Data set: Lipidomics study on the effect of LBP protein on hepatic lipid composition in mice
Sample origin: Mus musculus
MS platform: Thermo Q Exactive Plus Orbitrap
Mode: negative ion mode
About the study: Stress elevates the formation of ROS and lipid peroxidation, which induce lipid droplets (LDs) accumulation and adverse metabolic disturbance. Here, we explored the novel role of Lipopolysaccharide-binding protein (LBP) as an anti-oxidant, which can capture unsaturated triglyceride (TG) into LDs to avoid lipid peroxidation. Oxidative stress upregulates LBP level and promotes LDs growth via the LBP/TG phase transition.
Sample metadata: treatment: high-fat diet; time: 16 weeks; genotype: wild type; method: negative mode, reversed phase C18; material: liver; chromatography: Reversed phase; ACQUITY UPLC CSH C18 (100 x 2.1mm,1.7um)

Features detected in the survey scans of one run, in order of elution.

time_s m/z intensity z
1234 775.8267 1.6e5 -
1234 640.8363 1.1e5 -
1234 726.8729 1.1e5 -
1234 758.8624 1.0e5 -
1234 318.9501 9.9e4 -
1234 847.8072 8.5e4 -
1234 1054.7742 7.7e4 -
1234 911.7998 6.6e4 -
1234 564.9330 6.3e4 -
1234 673.8284 5.3e4 -
1234 248.0546 4.7e4 -
1234 710.8238 4.3e4 -
1236 317.9490 2.6e5 -
1236 249.9621 1.4e5 -
1236 605.8849 1.2e5 -
1236 766.8517 9.8e4 -
1236 1070.7550 6.8e4 -
1236 871.8046 5.7e4 -
1236 800.8433 5.7e4 -
1236 579.8373 4.8e4 -
1236 979.7880 4.5e4 -
1236 928.7801 4.3e4 -
1237 782.8272 3.0e5 -
1237 662.8321 1.8e5 -
1237 934.7848 1.7e5 -
1237 1064.8055 1.7e5 -
1237 1132.7908 1.2e5 -
1237 611.8583 1.2e5 -
1237 543.8706 1.1e5 -
1237 1080.7779 9.7e4 -
1237 920.8012 8.5e4 -
1237 698.8656 8.5e4 -
1237 912.7870 8.0e4 -
1237 800.8024 7.3e4 -
1237 250.9629 7.3e4 -
1237 599.8534 7.2e4 -
1237 431.9269 6.8e4 -
1237 731.8279 5.4e4 -
1237 595.8555 5.4e4 -
1237 761.8365 5.2e4 -
